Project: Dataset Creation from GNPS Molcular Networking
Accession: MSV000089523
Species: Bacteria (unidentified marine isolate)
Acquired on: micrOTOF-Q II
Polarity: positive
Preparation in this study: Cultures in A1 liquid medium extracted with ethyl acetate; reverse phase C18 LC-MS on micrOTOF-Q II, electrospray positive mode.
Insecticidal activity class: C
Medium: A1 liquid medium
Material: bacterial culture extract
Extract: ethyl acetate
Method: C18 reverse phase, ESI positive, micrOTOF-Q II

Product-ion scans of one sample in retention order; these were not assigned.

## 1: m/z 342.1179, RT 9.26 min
strong (>30%): 306.099
medium (5-30%): 97.021 104.049 120.043 127.046 130.060 154.065 264.087 288.084 291.198 299.075 307.099 322.112 324.131

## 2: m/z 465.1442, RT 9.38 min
strong (>30%): 465.142
medium (5-30%): 299.119 327.122 463.288
weak (<5%): 120.039 121.025 136.058 274.081 283.094 284.135 311.081 343.108 344.114 463.151

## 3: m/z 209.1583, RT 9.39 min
strong (>30%): 98.060 104.045 106.051 114.091 115.062 133.097
medium (5-30%): 96.083 105.045 107.081 111.073 114.017 116.058 136.018 207.118

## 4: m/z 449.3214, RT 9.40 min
strong (>30%): 447.306 449.323
medium (5-30%): 136.062 266.171
weak (<5%): 105.078 119.035 130.056 226.181 267.173 307.103 315.125 429.184 430.188 447.485

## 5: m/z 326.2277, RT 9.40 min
strong (>30%): 326.228
medium (5-30%): 284.141 291.194 324.209
weak (<5%): 91.053 98.091 106.062 109.070 273.191 292.198 306.159 308.124 309.147 310.138

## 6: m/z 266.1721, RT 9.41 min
strong (>30%): 266.169
medium (5-30%): 107.049 119.047 120.043 136.070 264.135
weak (<5%): 91.051 95.042 109.104 116.147 126.056 165.054 194.074 248.177

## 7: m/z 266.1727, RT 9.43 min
strong (>30%): 266.172
medium (5-30%): 91.053 95.045 103.050 119.047 120.042 128.045 264.118
weak (<5%): 110.051 124.010 128.998 153.121 155.096 249.003

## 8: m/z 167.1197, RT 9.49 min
strong (>30%): 95.056 97.071 125.070
medium (5-30%): 97.016 124.065
weak (<5%): 96.069 98.080 98.929 111.048 121.022 126.069 126.998 127.164 141.050

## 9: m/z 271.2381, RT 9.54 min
strong (>30%): 254.218 271.237
medium (5-30%): 91.050 95.083 105.066 109.097 110.095 121.097 130.069 135.115 148.113 154.058 253.101 253.222

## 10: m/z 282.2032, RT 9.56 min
strong (>30%): 130.065 265.102 282.206
medium (5-30%): 102.051 103.049 131.067 248.197 262.102 263.078 265.225 266.226 267.094 280.098 280.182

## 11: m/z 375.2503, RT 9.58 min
strong (>30%): 136.062 375.251
medium (5-30%): 358.223
weak (<5%): 94.040 95.078 119.034 137.062 356.247 359.235 360.229 373.158

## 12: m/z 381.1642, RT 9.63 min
strong (>30%): 136.061 278.103 379.133
medium (5-30%): 105.064 107.081 119.032 271.074 279.110 292.218 319.101 361.123 362.140 364.109 365.119

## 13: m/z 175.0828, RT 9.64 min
strong (>30%): 97.100 103.046 104.054 106.065 110.056 118.059 128.041 132.060 134.052
medium (5-30%): 105.061 112.012 117.068 145.131 161.151

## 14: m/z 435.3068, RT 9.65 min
strong (>30%): 435.306
medium (5-30%): 109.096 275.092 277.074 301.123 352.071
weak (<5%): 105.030 108.059 110.054 117.060 136.065 158.058 271.097 288.129

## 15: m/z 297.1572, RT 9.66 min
strong (>30%): 297.160
medium (5-30%): 107.038 278.158 279.144 295.194
weak (<5%): 104.045 111.046 120.043 124.063 154.070 263.115 280.167 281.105 284.108

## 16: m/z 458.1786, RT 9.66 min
strong (>30%): 414.116 456.142
medium (5-30%): 120.041 278.198 301.218 313.146 326.096 384.111 394.151 412.183 413.143 423.130 439.204 456.281

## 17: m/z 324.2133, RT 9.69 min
strong (>30%): 324.216
medium (5-30%): 322.188
weak (<5%): 105.032 109.060 117.088 137.047 179.069 238.077 291.197 304.112 305.226 306.131 307.130 308.153

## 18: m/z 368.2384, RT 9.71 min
strong (>30%): 366.223 368.240
weak (<5%): 97.035 136.065 137.043 169.069 290.086 303.117 337.095 337.212 341.163 349.146 350.134 352.172

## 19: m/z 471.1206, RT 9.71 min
strong (>30%): 271.086 335.106 339.107 355.105 367.105 383.107 394.108 411.091 412.105 454.121 469.141
medium (5-30%): 338.100 384.123 438.126

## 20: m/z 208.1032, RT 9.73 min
strong (>30%): 120.043 130.065 131.073 144.079
medium (5-30%): 91.050 103.052 104.051 106.060 117.058 118.066 121.051 128.044 145.085 146.099

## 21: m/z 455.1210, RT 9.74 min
strong (>30%): 95.006 321.197 337.099 412.105 413.113 453.180
medium (5-30%): 283.144 293.094 295.076 321.113 322.139 326.112 383.107 438.113

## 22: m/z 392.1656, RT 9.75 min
strong (>30%): 392.161
medium (5-30%): 136.063 149.036 273.097 373.247 374.153 375.255 390.178 390.254
weak (<5%): 266.157 348.142 355.104 358.162 375.142

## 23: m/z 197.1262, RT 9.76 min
strong (>30%): 91.048 95.088 99.038 103.049 105.071 107.046 108.089 109.068 110.990 115.049 117.064 118.069 132.089 178.028

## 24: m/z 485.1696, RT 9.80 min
strong (>30%): 118.069 145.077 172.087 198.069 243.088
medium (5-30%): 116.052 130.064 131.071 173.089 216.074 244.083 454.148 455.137 465.183

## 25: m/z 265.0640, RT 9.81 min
strong (>30%): 94.057 105.064 120.072 133.042 137.109 139.053 181.118 189.037 221.089 246.050 261.076 263.109
medium (5-30%): 130.078 156.022

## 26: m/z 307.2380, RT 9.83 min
strong (>30%): 307.237
medium (5-30%): 122.059 123.065 290.211
weak (<5%): 94.062 96.043 103.050 136.086 137.078 149.083 262.221 290.087 291.211 292.221

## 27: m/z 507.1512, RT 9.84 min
strong (>30%): 265.067
medium (5-30%): 264.159 266.072 306.096 309.090 312.155 372.186 373.176
weak (<5%): 130.035 280.185 346.115 371.165 413.204 477.211

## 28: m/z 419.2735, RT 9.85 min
strong (>30%): 419.270
medium (5-30%): 136.059 270.070 278.105 302.097 360.249 401.275
weak (<5%): 94.033 110.076 270.179 284.089 384.233 403.254 417.189

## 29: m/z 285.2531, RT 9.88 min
strong (>30%): 267.244 268.236
medium (5-30%): 95.079 269.236 285.254
weak (<5%): 103.051 109.101 129.071 250.223 251.212 267.095 269.052 270.056 283.201

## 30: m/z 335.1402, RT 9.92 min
strong (>30%): 335.140
medium (5-30%): 130.060 143.074 170.090 278.107 317.130 319.146 319.228 333.246
weak (<5%): 129.053 131.072 260.110 271.108 276.084

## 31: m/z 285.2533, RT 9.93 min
strong (>30%): 267.243 268.236
medium (5-30%): 95.081 250.219 267.103 269.229 285.253
weak (<5%): 98.096 107.081 109.097 110.098 115.046

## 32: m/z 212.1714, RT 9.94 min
strong (>30%): 93.070 95.079 98.060 107.083 114.087 115.053
medium (5-30%): 94.990 97.053 99.081 100.072 127.082 138.049 141.105 153.081

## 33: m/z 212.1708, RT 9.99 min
strong (>30%): 91.052 95.057 97.065 98.056 100.079 105.071 107.082 109.108 114.091 115.053 129.127
medium (5-30%): 95.998 127.121 169.076

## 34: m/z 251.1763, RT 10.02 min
strong (>30%): 92.056 93.065 98.057 98.110 105.064 106.065 113.059 113.123 115.051 118.006 249.165 251.174
medium (5-30%): 95.081 144.098

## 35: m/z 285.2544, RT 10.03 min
strong (>30%): 267.243 268.235 285.253
medium (5-30%): 250.219 269.236
weak (<5%): 95.083 109.098

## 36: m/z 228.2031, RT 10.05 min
strong (>30%): 91.050 95.081 105.067 109.100
medium (5-30%): 93.067 97.062 100.071 107.081 111.085 114.096 115.046 121.096 128.104 149.130

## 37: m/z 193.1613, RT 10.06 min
strong (>30%): 94.061 102.042 103.051 130.064 148.074
medium (5-30%): 91.057 97.060 105.071 106.073 118.063 119.063 120.081 146.058 149.070

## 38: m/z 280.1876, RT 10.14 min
strong (>30%): 280.186
weak (<5%): 90.014 106.064 115.055 120.041 121.068 132.047 252.073 260.130 261.127 262.158 264.069 265.177 278.138

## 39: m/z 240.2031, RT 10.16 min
strong (>30%): 91.051 95.082 97.060 105.070 107.083 111.077 147.111
medium (5-30%): 93.073 99.071 104.053 109.057 121.105 123.097 131.085

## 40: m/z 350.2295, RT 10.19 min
strong (>30%): 350.230
medium (5-30%): 348.231
weak (<5%): 105.057 109.077 267.083 272.204 287.096 330.234 331.209 332.140 333.127 334.183 348.130 348.347

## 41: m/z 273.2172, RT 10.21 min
strong (>30%): 91.052 93.066 95.082 105.065 109.091 119.082 253.095
medium (5-30%): 96.088 107.084 115.050 117.081 120.050 130.164 254.094

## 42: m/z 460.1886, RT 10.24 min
strong (>30%): 460.188
weak (<5%): 107.082 322.282 323.105 335.197 353.007 378.109 426.123 441.151 442.169 442.302 444.150 458.179 458.309

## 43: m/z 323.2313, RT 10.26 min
strong (>30%): 323.229
medium (5-30%): 103.048 105.075 120.043 261.079 277.091 278.089 289.175 305.089 306.079 306.213 307.096 307.256 321.168

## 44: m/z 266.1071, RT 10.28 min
strong (>30%): 94.036 108.043 121.050 266.107
medium (5-30%): 105.072 107.045 109.048 119.077 120.041 122.045 134.046 135.053 151.006 248.098

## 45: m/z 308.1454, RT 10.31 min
strong (>30%): 105.073 273.183 275.212 290.122 291.195
medium (5-30%): 93.071 95.084 121.094 129.069 145.091 255.171 257.188 292.237 306.178

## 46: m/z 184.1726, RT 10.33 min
strong (>30%): 91.053 93.066 95.080 97.062 100.078 107.088 109.106 111.083 114.091 121.098
medium (5-30%): 110.099 125.129 128.101 149.123

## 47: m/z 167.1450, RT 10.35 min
strong (>30%): 95.057 97.077 115.051 120.078 122.085 123.099 125.073 141.055
medium (5-30%): 108.964

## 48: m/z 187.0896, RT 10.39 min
strong (>30%): 91.052 103.054 104.050 107.052 115.054 116.053 117.057 119.048 120.043 187.091
medium (5-30%): 102.036 105.058 118.057 147.057

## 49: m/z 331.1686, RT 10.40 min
strong (>30%): 331.166
medium (5-30%): 108.049 119.088 296.250 315.117
weak (<5%): 121.094 125.074 150.066 258.107 262.219 277.214 278.227 312.110 313.264

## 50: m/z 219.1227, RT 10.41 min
strong (>30%): 98.099 102.038 106.066 111.072 115.052 117.065 119.066 125.089 133.088 141.095 145.058 147.164 157.078 159.112

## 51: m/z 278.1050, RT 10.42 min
strong (>30%): 129.052 130.059 260.090 261.102 262.113 263.080 263.208 276.171 278.106
medium (5-30%): 115.053 117.058 132.035 143.062 162.045

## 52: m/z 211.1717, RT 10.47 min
strong (>30%): 91.050 98.053 115.053
medium (5-30%): 95.052 95.996 102.029 104.069 105.074 107.085 109.100 114.081 128.102 151.103 168.063

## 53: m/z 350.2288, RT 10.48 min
strong (>30%): 331.169 350.230
medium (5-30%): 278.105 332.173 348.214
weak (<5%): 102.033 129.058 131.060 142.084 155.054 259.089 260.101 279.110 333.166

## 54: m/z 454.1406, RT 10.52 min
strong (>30%): 374.128 454.138
medium (5-30%): 331.105 346.128 359.106 375.119 418.124 436.132 452.259
weak (<5%): 270.108 299.098 356.113 360.106 390.119

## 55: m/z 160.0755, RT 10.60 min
strong (>30%): 103.051 115.053 117.059 118.060 144.080
medium (5-30%): 89.986 91.054 116.049 126.043 127.051 128.054
weak (<5%): 89.035 119.063 131.988

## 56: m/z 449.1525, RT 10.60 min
strong (>30%): 447.306 449.150
medium (5-30%): 294.241 299.111
weak (<5%): 130.041 136.063 258.087 300.129 320.098 325.103 327.109 338.107 429.276 430.348

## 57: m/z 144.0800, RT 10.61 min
strong (>30%): 113.027 126.037
medium (5-30%): 115.057 117.060 120.897

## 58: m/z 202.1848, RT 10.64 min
strong (>30%): 95.082 97.063 100.074 107.083 109.102 111.082 114.090
medium (5-30%): 91.052 93.064 96.084 105.069 121.099 128.100 149.136

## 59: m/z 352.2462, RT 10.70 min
strong (>30%): 350.234 352.244
medium (5-30%): 99.089 132.046
weak (<5%): 93.064 278.104 283.027 283.106 305.084 307.130 308.131 333.134 333.240 335.228

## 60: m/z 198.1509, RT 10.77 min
strong (>30%): 91.053 93.064 95.076 97.062 100.074 105.069 107.085 108.085
medium (5-30%): 96.084 99.070 103.061 109.060 109.114 135.115

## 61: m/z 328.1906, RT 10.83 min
strong (>30%): 328.190
medium (5-30%): 95.081 107.088 109.099 121.098 259.214 276.230 277.215 294.236 326.227
weak (<5%): 91.049 105.069 117.084 312.246

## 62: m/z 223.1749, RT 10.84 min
strong (>30%): 91.052 95.083 103.053 105.068 119.087
medium (5-30%): 92.051 96.083 97.060 104.052 106.072 107.077 108.089 109.024 111.083

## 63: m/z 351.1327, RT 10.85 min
strong (>30%): 278.105
medium (5-30%): 129.057 133.051 155.061 259.086 260.094 279.107
weak (<5%): 105.055 130.062 156.065 261.100 280.114

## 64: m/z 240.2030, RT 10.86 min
strong (>30%): 91.050 95.081 97.064 105.069 107.082 109.100 111.083 119.083 121.101 147.118
medium (5-30%): 93.067 103.050 125.092 131.086

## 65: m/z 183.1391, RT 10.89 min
strong (>30%): 98.982
medium (5-30%): 91.057 93.068 94.073 95.081 99.044 105.065 108.049 109.099 110.106 119.085 121.109 123.048 123.111

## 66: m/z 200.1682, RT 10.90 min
strong (>30%): 95.081 105.069 107.084 119.082 121.100 123.115 147.116
medium (5-30%): 91.051 93.065 97.063 109.081 123.056 127.077 137.131

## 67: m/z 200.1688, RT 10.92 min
strong (>30%): 91.050 95.080 105.069 107.084 119.083 123.115
medium (5-30%): 93.066 96.086 99.080 100.070 111.081 121.102 137.134 147.115

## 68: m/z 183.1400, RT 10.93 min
strong (>30%): 93.049 98.984 109.104
medium (5-30%): 91.062 95.083 96.077 100.048 103.064 113.961 115.057 119.049 121.087 123.110 147.136

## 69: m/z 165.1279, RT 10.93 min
strong (>30%): 91.049 105.066 117.047
medium (5-30%): 95.042 95.075 107.071 109.072 131.082

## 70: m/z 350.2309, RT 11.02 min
strong (>30%): 278.104 350.228
medium (5-30%): 129.058 279.107 348.219
weak (<5%): 105.064 133.051 136.062 155.067 161.037 259.087 260.096 292.176 332.235

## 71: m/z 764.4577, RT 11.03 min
strong (>30%): 764.456
weak (<5%): 256.217 276.238 294.256 296.211 352.245 353.237 398.336 436.186 436.278 458.074 458.267 489.207 762.320

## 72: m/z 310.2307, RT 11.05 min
strong (>30%): 91.052 95.082 107.081 275.205 276.207 277.202
medium (5-30%): 105.070 109.100 117.067 131.082 292.121 292.219 293.196 294.227

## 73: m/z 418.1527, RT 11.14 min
strong (>30%): 418.153
medium (5-30%): 275.079 400.143 401.151 416.353
weak (<5%): 98.089 128.047 255.091 271.092 272.091 276.083 281.106 398.138 399.133

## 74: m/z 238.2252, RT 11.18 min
strong (>30%): 95.084 100.075 105.054 109.100 123.123 130.062 132.045
medium (5-30%): 91.048 97.062 107.048 107.095 111.109 114.090 119.088

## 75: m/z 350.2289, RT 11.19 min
strong (>30%): 350.228
medium (5-30%): 348.219
weak (<5%): 105.050 106.061 278.101 279.106 289.150 292.165 295.230 302.199 305.132 306.209 330.190 331.169

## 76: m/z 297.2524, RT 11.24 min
strong (>30%): 105.062 107.054 117.065 135.111 263.197 278.103 279.123 279.195 295.104 295.185
medium (5-30%): 136.085 137.100 139.001 210.150

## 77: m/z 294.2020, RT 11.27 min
strong (>30%): 294.203
medium (5-30%): 105.070 292.195
weak (<5%): 107.050 115.054 120.059 130.062 131.084 275.189 276.094 277.075 277.208 278.060 278.201

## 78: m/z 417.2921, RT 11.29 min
strong (>30%): 385.270 415.336
medium (5-30%): 275.072 282.240 368.241 379.295 383.127 386.281 397.319 398.157 398.318 399.137 400.155 414.328

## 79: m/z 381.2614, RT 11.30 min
strong (>30%): 361.096 379.122 379.264 381.266
medium (5-30%): 105.056 110.056 266.097 275.080 287.114 298.096 339.135 362.117 363.115 365.140

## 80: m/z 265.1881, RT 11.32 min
strong (>30%): 265.186
medium (5-30%): 105.063 107.057 118.061 120.044
weak (<5%): 91.040 94.060 101.054 104.045 115.075 128.065 132.082 138.062 150.050

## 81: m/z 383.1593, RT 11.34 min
strong (>30%): 383.164
medium (5-30%): 319.291 347.100 365.154 381.250
weak (<5%): 282.097 301.112 336.196 348.106 348.227 349.287 354.313 355.318 367.290

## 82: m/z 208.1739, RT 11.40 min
strong (>30%): 93.069 95.081 96.076 102.042 107.077 108.074 109.120 110.090 115.052
medium (5-30%): 91.052 97.100 106.060 112.107 121.071

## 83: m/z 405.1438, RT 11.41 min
strong (>30%): 278.105
medium (5-30%): 129.057 133.052 155.060 260.094 279.107
weak (<5%): 136.060 259.087

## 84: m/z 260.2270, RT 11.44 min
strong (>30%): 95.082 107.084 109.101 123.116
medium (5-30%): 91.050 93.065 97.093 105.068 110.102 114.089 119.086 121.100 125.096 133.099

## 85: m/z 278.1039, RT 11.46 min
strong (>30%): 103.049 106.062 128.052 260.096 261.100 263.081 278.105
medium (5-30%): 93.076 105.073 114.061 116.046 120.038 142.140 276.132

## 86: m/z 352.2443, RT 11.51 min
strong (>30%): 352.245
medium (5-30%): 350.227

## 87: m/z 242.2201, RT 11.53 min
strong (>30%): 95.081 105.067 107.085 109.100
medium (5-30%): 91.051 93.067 96.087 97.093 110.101 111.084 121.098 123.114 125.096 133.097

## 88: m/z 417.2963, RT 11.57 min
strong (>30%): 385.271 417.297
medium (5-30%): 150.076 386.269 415.338
weak (<5%): 94.037 102.033 108.041 117.032 123.070 282.247 302.097 386.138 414.332

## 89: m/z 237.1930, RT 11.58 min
strong (>30%): 91.048 95.081 97.099 105.062 107.082 111.042 121.093 123.115 133.108
medium (5-30%): 103.047 114.084 115.049 119.077 167.041

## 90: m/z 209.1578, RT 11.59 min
strong (>30%): 98.052 107.078 109.103 115.052
medium (5-30%): 93.067 95.043 95.090 103.051 104.051 117.057 120.047 122.097 128.047 142.062

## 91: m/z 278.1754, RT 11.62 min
strong (>30%): 95.078 105.064 106.035 259.148 262.146
medium (5-30%): 91.048 101.074 107.071 115.050 117.090 123.055 124.081 133.057 137.103
